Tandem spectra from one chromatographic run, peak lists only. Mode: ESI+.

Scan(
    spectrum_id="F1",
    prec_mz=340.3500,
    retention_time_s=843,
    mz_array=np.array([241.274, 242.236, 270.228, 284.332, 303.309, 304.378, 305.331, 322.349, 323.316]),
    intensity_array=np.array([4, 3, 3, 3, 5, 11, 47, 22, 100])
)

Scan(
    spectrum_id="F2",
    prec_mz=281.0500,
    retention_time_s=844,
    mz_array=np.array([265.020, 281.051]),
    intensity_array=np.array([1, 100])
)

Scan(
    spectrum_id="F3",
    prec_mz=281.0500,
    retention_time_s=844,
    mz_array=np.array([100.113, 123.025, 141.160, 145.122, 149.126, 151.064, 179.141, 189.101, 193.239, 205.137, 206.115, 207.116, 209.263, 221.215, 222.963, 236.852, 239.028, 245.174, 246.185, 263.172]),
    intensity_array=np.array([3, 5, 4, 8, 10, 21, 12, 3, 6, 14, 41, 92, 3, 21, 36, 6, 3, 10, 4, 100])
)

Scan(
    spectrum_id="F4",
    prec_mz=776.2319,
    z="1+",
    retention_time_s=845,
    mz_array=np.array([223.105, 267.032, 281.015, 297.085, 355.042, 371.072, 388.373, 389.132, 429.099, 445.068, 503.085, 519.195, 716.493, 725.175, 739.518, 740.659, 741.262, 758.653]),
    intensity_array=np.array([5, 3, 13, 10, 16, 35, 4, 4, 29, 27, 59, 17, 3, 4, 8, 29, 100, 4])
)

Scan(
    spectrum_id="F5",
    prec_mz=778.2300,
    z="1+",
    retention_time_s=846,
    mz_array=np.array([223.076, 281.027, 283.179, 285.238, 301.077, 355.110, 357.165, 371.311, 372.232, 373.137, 429.313, 431.131, 445.105, 446.213, 447.144, 503.180, 504.272, 505.186, 521.188, 693.469, 717.538, 727.862, 740.083, 741.310, 742.327, 743.242, 760.568, 761.648]),
    intensity_array=np.array([7, 8, 7, 5, 3, 8, 13, 11, 4, 16, 5, 9, 8, 5, 13, 8, 6, 41, 12, 12, 5, 7, 7, 6, 21, 100, 4, 10])
)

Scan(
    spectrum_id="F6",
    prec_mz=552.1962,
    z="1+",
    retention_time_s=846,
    mz_array=np.array([151.975, 207.032, 218.004, 221.084, 223.063, 225.044, 266.999, 281.051, 285.010, 297.081, 299.063, 316.871, 319.038, 336.077, 341.019, 355.070, 359.028, 371.102, 371.232, 439.295]),
    intensity_array=np.array([3, 5, 3, 13, 52, 7, 19, 32, 17, 4, 16, 3, 4, 3, 15, 100, 10, 6, 4, 3])
)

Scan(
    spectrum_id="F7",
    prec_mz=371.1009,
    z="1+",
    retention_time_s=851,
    mz_array=np.array([149.045, 266.999, 268.978, 281.051, 285.010, 299.063, 339.038, 355.070]),
    intensity_array=np.array([6, 90, 4, 13, 98, 5, 5, 100])
)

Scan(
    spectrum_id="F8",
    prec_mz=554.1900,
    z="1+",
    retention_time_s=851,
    mz_array=np.array([141.169, 148.881, 149.932, 157.023, 157.066, 227.736, 248.116, 248.131, 283.048, 355.066, 357.068, 441.324, 464.826]),
    intensity_array=np.array([16, 19, 19, 18, 18, 15, 15, 15, 23, 32, 100, 16, 19])
)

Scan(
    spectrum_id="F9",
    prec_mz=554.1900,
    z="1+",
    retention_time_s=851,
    mz_array=np.array([221.161, 371.022, 372.059, 373.043, 445.071, 446.058, 447.162, 536.650, 537.452]),
    intensity_array=np.array([4, 32, 21, 100, 7, 7, 58, 5, 4])
)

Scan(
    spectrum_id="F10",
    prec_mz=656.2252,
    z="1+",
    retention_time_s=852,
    mz_array=np.array([149.046, 221.085, 223.064, 251.095, 266.999, 281.051, 285.009, 299.063, 341.017, 355.070, 359.028, 400.982, 415.037, 429.089]),
    intensity_array=np.array([3, 7, 10, 5, 14, 18, 15, 10, 13, 100, 8, 4, 4, 3])
)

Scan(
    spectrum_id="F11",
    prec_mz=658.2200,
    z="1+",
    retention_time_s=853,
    mz_array=np.array([223.244, 355.150, 356.119, 357.129, 371.190, 372.144, 373.141, 447.159, 579.085, 594.403, 595.156, 623.021]),
    intensity_array=np.array([4, 10, 6, 18, 8, 5, 13, 11, 8, 22, 100, 3])
)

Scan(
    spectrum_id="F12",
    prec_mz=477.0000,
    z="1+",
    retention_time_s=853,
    mz_array=np.array([106.971, 132.049, 168.147, 171.098, 213.037, 286.082, 289.134, 312.900, 357.147, 390.360, 440.963, 441.693, 460.972, 477.002]),
    intensity_array=np.array([2, 2, 2, 2, 2, 2, 2, 2, 4, 2, 2, 2, 7, 100])
)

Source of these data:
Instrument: LTQ Velos ETD
Method: lipidomics LC-MS/MS positive mode
Run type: pooled QC
Data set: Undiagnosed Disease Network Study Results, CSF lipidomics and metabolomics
